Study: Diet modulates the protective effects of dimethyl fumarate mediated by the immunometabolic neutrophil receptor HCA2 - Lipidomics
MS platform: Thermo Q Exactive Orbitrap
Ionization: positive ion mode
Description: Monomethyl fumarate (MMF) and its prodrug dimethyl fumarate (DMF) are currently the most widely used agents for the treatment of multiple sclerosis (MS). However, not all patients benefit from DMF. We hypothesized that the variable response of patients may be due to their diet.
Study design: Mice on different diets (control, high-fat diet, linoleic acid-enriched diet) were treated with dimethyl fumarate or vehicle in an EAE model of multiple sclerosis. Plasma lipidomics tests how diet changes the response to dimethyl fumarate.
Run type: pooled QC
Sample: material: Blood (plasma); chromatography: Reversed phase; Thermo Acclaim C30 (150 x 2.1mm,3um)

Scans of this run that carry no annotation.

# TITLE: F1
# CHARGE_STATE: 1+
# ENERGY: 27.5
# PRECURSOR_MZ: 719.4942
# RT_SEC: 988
       MZ INTENSITY
   80.948       100
   91.950        37
  102.027        10
  661.021        12
  661.539        24
  694.417        15
$$$$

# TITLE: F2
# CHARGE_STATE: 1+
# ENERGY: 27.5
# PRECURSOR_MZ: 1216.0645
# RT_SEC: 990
       MZ INTENSITY
   91.949        10
   91.955        11
  105.033         6
  197.096         6
  210.161         7
  228.049         6
  439.380        14
  461.361        16
  577.522        42
  582.120         7
  661.539       100
 1006.328         7
$$$$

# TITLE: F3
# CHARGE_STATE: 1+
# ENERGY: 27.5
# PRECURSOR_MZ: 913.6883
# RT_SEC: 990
       MZ INTENSITY
   81.070        17
   91.952        90
  317.212        45
  327.225        21
  457.752        22
  468.884        19
  633.453        23
  635.458        32
  696.360        19
  913.686       100
$$$$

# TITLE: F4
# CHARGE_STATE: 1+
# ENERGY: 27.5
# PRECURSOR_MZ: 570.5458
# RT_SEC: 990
       MZ INTENSITY
   51.940        27
   57.071        74
   71.086        57
   91.951       100
   95.086        34
   95.909        28
  131.909        37
  135.118        47
  570.548        44
$$$$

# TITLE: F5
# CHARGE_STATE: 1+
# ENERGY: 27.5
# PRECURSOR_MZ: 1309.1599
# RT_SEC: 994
       MZ INTENSITY
  661.541         9
  670.613       100
$$$$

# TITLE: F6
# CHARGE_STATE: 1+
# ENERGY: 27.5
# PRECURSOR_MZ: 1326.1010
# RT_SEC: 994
       MZ INTENSITY
   91.951        13
  139.930         4
  214.193         4
  439.378         9
  461.359         9
  465.397         8
  487.378         9
  493.017         4
  521.462         5
  661.541        50
  687.555       100
  947.505         5
  963.761         5
 1216.209         5
$$$$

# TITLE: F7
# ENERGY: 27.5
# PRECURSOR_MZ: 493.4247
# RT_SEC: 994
       MZ INTENSITY
   57.070        53
   67.055        35
   69.070        56
   71.086        35
   81.070       100
   83.086        31
   85.101        49
   91.949        67
   91.955        59
   93.037        47
   95.086        88
   97.101        50
  109.102        33
  111.117        46
  121.102        33
  137.133        32
  155.144        51
  493.420        53
$$$$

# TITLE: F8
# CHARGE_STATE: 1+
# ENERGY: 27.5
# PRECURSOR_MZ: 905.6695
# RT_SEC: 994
       MZ INTENSITY
   71.935         9
   76.917         8
   86.097        18
   91.952        50
  120.015         8
  146.983        11
  166.879         9
  184.074        64
  630.162        10
  654.617       100
  778.616        53
  837.702        11
$$$$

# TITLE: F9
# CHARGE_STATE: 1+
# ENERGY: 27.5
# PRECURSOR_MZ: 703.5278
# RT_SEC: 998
       MZ INTENSITY
   91.954        80
  184.074       100
  256.946        47
  662.543        56
$$$$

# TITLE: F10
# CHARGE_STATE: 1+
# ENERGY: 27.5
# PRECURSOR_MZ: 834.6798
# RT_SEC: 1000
       MZ INTENSITY
   91.948         9
   91.954        14
  184.074        26
  231.735         4
  834.681       100
$$$$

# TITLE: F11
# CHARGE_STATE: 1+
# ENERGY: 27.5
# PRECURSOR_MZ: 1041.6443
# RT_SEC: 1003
       MZ INTENSITY
   86.097        19
   91.950        19
  141.158         5
  146.983        13
  537.545         5
  654.619       100
  682.939         5
  778.612        96
  837.684        53
  940.122         6
$$$$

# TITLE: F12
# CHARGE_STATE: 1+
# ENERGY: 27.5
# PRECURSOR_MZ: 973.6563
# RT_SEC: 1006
       MZ INTENSITY
   86.097        23
   91.951        12
  146.982        16
  654.618       100
  778.612        79
  837.684        19
$$$$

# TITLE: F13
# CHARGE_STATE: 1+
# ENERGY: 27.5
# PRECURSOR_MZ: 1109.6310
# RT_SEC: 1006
       MZ INTENSITY
   86.097        25
   91.951        18
  146.983        10
  263.183         5
  289.014         6
  373.158         6
  654.617       100
  778.611        81
  837.687        34
  938.945         6
 1010.556         6
 1027.082         6
$$$$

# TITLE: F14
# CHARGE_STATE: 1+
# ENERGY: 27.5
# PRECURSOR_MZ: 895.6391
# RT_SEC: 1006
       MZ INTENSITY
   86.097        22
   91.951        28
  146.982        13
  184.074        21
  373.336         7
  654.620       100
  665.180         8
  778.609        71
  837.679        21
$$$$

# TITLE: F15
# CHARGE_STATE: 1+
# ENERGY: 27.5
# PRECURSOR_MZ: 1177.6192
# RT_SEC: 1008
       MZ INTENSITY
   86.096        22
   88.024         9
   91.953        33
  121.909         8
  135.954         9
  146.982        20
  251.953         9
  455.513        10
  473.239         9
  498.083         9
  552.352         9
  654.619       100
  778.614        92
  837.688        66
$$$$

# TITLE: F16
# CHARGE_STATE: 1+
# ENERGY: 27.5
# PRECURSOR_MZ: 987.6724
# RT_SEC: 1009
       MZ INTENSITY
   85.927        10
   86.097        24
   91.951        48
  146.983        13
  179.028         9
  184.074        15
  260.070        11
  509.187        10
  654.617       100
  778.607        62
  837.676        18
$$$$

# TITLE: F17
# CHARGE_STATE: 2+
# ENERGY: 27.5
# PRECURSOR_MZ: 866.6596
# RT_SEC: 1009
       MZ INTENSITY
  128.543         9
  146.982        72
  184.074        58
  196.334        11
  202.601        12
  279.501        12
  360.920        14
  386.282        14
  661.614        41
  683.596       100
  716.902        16
  780.493        17
  807.588        52
  981.532        22
$$$$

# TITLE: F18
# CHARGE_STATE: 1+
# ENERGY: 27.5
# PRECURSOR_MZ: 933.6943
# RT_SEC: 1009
       MZ INTENSITY
   91.948        57
   91.954       100
  332.203        33
  505.198        32
$$$$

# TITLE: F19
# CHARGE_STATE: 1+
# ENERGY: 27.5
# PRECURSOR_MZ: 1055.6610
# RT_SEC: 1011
       MZ INTENSITY
   86.097        16
   91.949        35
   91.955        20
  146.982        12
  194.145        11
  293.247        10
  300.682        11
  654.618       100
  778.607        69
  837.679        37
$$$$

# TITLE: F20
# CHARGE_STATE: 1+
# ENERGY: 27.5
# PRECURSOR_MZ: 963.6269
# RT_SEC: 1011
       MZ INTENSITY
   86.097        28
   91.950        40
   91.955        17
   96.024        13
  184.075        28
  213.873        13
  465.466        14
  654.619       100
  778.610        71
  924.748        15
$$$$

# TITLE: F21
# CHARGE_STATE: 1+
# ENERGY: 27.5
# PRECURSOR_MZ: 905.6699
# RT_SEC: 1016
       MZ INTENSITY
   86.097        24
   91.951         8
  146.982        11
  184.074        10
  654.618       100
  778.611        64
  837.685        18
$$$$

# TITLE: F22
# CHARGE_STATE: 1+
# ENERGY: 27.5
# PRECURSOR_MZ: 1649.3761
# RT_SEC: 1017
       MZ INTENSITY
  152.789         9
  179.049        11
  654.613       100
  655.626        68
  676.026        17
  695.073        17
  778.612        50
  779.625        53
  834.683        16
  837.689        39
  952.514        16
$$$$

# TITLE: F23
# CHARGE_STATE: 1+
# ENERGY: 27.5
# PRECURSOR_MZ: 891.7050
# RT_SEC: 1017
       MZ INTENSITY
   78.985         8
   91.948        16
   91.954        28
  143.137        10
  184.075        21
  291.193        11
  291.954        10
  301.105        11
  611.468        10
  613.470        11
  674.472        11
  791.356        11
  891.708       100
$$$$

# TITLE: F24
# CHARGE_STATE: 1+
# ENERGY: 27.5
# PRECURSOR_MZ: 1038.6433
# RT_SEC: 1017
       MZ INTENSITY
   91.950        37
   91.956         8
  412.340         9
  459.411         8
  602.531         8
  805.495        10
  834.682       100
  886.710        10
$$$$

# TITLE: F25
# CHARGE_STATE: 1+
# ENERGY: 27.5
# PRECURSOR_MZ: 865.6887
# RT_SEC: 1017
       MZ INTENSITY
   91.949        28
   91.954        28
  113.847        16
  183.168        19
  413.476        19
  434.910        19
  495.120        19
  658.368        18
  750.566        23
  865.695       100
$$$$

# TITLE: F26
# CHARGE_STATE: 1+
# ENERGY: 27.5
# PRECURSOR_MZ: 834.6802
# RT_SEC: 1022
       MZ INTENSITY
   91.949         1
   91.955         1
  134.878         1
  184.075         2
  654.612         1
  834.682       100
$$$$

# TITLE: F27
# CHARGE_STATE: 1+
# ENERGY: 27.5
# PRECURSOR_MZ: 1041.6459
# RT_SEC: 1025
       MZ INTENSITY
   86.097        30
   91.950        58
  190.870        22
  225.069        22
  258.943        18
  328.362        22
  654.615       100
  778.609        88
  837.682        42
$$$$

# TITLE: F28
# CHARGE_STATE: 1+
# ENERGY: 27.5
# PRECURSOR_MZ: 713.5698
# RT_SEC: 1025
       MZ INTENSITY
   91.952       100
  113.878        22
  200.895        21
  306.319        22
  309.073        22
  342.854        29
  368.770        25
  370.892        26
  411.347        37
  412.474        24
  684.636        28
  713.578        53
$$$$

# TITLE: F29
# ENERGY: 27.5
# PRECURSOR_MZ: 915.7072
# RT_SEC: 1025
       MZ INTENSITY
   91.951        51
  198.179        10
  303.944        11
  317.210        54
  430.005        11
  635.467        46
  878.813        12
  915.710       100
$$$$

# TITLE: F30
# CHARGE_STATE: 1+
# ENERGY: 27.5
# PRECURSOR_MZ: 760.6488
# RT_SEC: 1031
       MZ INTENSITY
   57.070         6
   91.949         9
   91.955         6
  109.102         4
  127.112         7
  184.074       100
  185.078         5
  263.237         4
  463.378        17
  599.508         4
$$$$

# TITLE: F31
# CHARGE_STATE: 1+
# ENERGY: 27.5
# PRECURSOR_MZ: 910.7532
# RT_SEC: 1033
       MZ INTENSITY
   67.054        43
   69.070        31
   91.953       100
   95.086        37
  109.101        51
  149.840        34
  277.219        41
  457.770        35
  478.655        43
  894.510        39
$$$$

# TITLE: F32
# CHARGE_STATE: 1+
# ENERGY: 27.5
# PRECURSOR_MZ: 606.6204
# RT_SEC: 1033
       MZ INTENSITY
   60.045        14
   91.950        66
  147.061        13
  284.295        33
  340.359        37
  468.885        14
  487.886        14
  566.396        15
  606.622       100
$$$$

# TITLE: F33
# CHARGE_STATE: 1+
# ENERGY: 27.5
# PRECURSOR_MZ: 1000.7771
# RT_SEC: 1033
       MZ INTENSITY
   71.086        31
   78.087        22
   91.950       100
  339.197        27
  417.754        26
  436.868        25
  449.665        30
  470.334        24
  641.584        89
  864.124        31
$$$$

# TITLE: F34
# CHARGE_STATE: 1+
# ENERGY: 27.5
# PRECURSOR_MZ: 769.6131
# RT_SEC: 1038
       MZ INTENSITY
   91.951        13
  124.873         2
  141.059         3
  293.240         3
  313.200         3
  769.613       100
$$$$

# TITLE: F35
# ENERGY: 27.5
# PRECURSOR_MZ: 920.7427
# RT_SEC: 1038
       MZ INTENSITY
   83.118         9
   90.888         8
   91.118         9
   91.952        39
  125.985         8
  177.041         9
  184.074        17
  217.910        10
  220.941        10
  225.043        13
  239.095        16
  299.061        12
  336.408        12
  639.492        13
  640.499        32
  819.802        11
  913.642        11
  920.745       100
$$$$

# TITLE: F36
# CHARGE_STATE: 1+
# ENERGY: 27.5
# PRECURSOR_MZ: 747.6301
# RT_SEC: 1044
       MZ INTENSITY
   91.949        58
   91.955        33
  199.252        17
  233.119       100
$$$$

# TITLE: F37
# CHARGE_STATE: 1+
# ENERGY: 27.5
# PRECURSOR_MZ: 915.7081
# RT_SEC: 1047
       MZ INTENSITY
   74.065        13
   91.953        70
  282.946        15
  317.210        34
  615.950        20
  635.462        28
  673.978        21
  915.706       100
$$$$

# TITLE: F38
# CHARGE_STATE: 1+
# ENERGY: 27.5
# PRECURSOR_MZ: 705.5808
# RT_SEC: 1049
       MZ INTENSITY
   91.948        34
   91.954        47
   94.957        19
  455.515        23
  705.584       100
$$$$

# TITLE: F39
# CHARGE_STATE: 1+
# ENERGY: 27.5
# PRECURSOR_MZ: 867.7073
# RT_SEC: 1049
       MZ INTENSITY
   63.901        23
   85.064        26
   91.949        91
   91.955        55
  139.108        25
  174.968        25
  184.074       100
  231.739        26
  280.715        26
  344.120        29
  611.464        38
  616.147        31
  867.703        73
$$$$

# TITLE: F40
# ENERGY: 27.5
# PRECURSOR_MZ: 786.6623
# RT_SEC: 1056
       MZ INTENSITY
   91.952         5
   95.086         5
  184.074       100
  339.291         8
  395.354         5
  489.395         5
  599.501         4
$$$$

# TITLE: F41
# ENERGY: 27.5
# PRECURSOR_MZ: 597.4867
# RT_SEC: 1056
       MZ INTENSITY
  129.857        59
  289.686        75
  373.889        66
  597.492       100
$$$$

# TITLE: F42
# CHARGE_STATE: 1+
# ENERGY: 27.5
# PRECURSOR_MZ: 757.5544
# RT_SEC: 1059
       MZ INTENSITY
   90.977         9
   91.949         6
   91.955         5
   95.086         4
  183.174         6
  439.380        12
  461.362        15
  467.411        22
  489.393        23
  689.572       100
$$$$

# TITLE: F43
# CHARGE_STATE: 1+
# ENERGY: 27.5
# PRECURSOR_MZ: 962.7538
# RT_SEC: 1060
       MZ INTENSITY
   90.977         8
   91.949         7
   91.955         8
  158.965        16
  170.172         4
  226.952        15
  282.280       100
  604.190         5
  628.391         5
  653.691         5
  779.716         5
$$$$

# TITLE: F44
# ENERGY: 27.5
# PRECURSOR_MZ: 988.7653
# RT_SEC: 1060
       MZ INTENSITY
   91.950        20
  156.161         5
  274.302         6
  282.280       100
  308.296        19
  391.776         6
  411.313         7
  626.054         6
$$$$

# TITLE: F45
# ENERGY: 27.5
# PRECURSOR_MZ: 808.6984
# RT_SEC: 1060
       MZ INTENSITY
   91.948        25
   91.954        33
  184.074       100
  250.252        20
  264.270        66
  282.282        16
  554.218        16
  621.385        14
$$$$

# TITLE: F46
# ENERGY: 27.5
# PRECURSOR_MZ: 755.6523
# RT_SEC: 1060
       MZ INTENSITY
   91.949       100
   91.955        63
  123.065        39
  276.242        38
  498.501        48
$$$$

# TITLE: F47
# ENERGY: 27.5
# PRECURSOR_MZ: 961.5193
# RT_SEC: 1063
       MZ INTENSITY
   87.116        12
   90.977        59
   91.948        47
   91.955        44
  158.964        78
  226.952       100
  268.917        11
  288.914        12
  485.972        10
  741.612        11
  861.760        12
$$$$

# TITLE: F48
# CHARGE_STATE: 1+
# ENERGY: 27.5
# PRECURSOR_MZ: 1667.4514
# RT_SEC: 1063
       MZ INTENSITY
  137.549        45
  162.266        46
  169.785        58
  199.794        72
  232.747        84
  276.264        67
  351.728        74
  370.067        71
  371.698        83
  957.414       100
 1006.153        89
$$$$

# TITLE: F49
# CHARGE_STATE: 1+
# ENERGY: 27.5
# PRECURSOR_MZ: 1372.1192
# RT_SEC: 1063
       MZ INTENSITY
  126.911        85
  191.021        76
  548.837        99
  779.245       100
 1048.359        99
$$$$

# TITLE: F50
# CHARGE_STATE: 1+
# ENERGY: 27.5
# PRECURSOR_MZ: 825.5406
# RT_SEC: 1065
       MZ INTENSITY
   65.877        22
   72.302        26
   81.159        26
   91.947        27
   91.952       100
  111.192        24
  144.390        27
  697.778        30
$$$$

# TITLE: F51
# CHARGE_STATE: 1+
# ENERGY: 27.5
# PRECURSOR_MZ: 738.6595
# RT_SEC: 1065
       MZ INTENSITY
   58.079        35
   91.948        90
   91.954       100
  529.850        45
  726.818        50
$$$$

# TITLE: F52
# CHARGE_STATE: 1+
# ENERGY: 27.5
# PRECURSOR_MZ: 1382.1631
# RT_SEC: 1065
       MZ INTENSITY
  411.348         7
  433.330         7
  439.379         5
  461.362         6
  467.412         9
  489.394         7
  493.426         6
  515.410         8
  521.457         5
  543.441         6
  689.572        51
  715.587       100
$$$$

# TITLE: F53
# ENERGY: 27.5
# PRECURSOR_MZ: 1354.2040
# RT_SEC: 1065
       MZ INTENSITY
  141.017        38
  307.350        43
  358.764        49
  439.381        50
  467.411        98
  468.415       100
  526.218        49
  565.217        45
  660.625        80
  716.594        53
 1321.477        52
$$$$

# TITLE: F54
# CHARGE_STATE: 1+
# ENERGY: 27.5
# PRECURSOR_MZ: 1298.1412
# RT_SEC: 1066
       MZ INTENSITY
   91.951        38
   93.986        12
  154.170        16
  185.155        14
  259.120        12
  433.326        16
  631.558        87
  689.573       100
  715.580        52
$$$$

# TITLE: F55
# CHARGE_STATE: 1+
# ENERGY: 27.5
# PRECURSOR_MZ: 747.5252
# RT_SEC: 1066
       MZ INTENSITY
   80.948       100
   91.950        25
   91.955        15
  119.021        11
  122.897        13
  148.181        11
  226.245        13
  253.156        12
  281.724        13
  526.258        14
$$$$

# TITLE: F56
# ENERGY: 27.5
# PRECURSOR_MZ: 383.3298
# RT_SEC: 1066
       MZ INTENSITY
   61.916         4
   72.970         4
   81.070         8
   91.948         4
   91.953         7
   95.086         6
  383.332       100
$$$$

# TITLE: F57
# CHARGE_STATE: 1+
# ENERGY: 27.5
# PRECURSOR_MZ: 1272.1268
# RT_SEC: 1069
       MZ INTENSITY
   91.951        83
  129.063        11
  386.909        12
  462.425        14
  605.548        40
  689.573       100
  894.592        14
$$$$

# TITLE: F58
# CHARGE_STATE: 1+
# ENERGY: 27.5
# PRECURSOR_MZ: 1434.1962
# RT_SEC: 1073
       MZ INTENSITY
  180.933         7
  186.132         7
  409.107         6
  461.359        10
  519.444        10
  541.426         9
  565.038         7
  589.733         6
  715.590        36
  741.603       100
  790.341         6
 1009.650         8
 1132.598         7
 1134.146         7
$$$$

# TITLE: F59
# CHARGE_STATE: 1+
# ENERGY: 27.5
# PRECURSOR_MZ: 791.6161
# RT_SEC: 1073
       MZ INTENSITY
   91.954        31
   94.030         9
   95.086        18
  183.174        16
  184.074        21
  353.246        21
  439.379        25
  461.363        21
  569.457        18
  591.438        42
  791.618       100
$$$$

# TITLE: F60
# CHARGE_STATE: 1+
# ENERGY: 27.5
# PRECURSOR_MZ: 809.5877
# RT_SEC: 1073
       MZ INTENSITY
   91.953       100
  147.888        23
  184.074        71
  519.444        29
  598.972        29
  741.601        74
$$$$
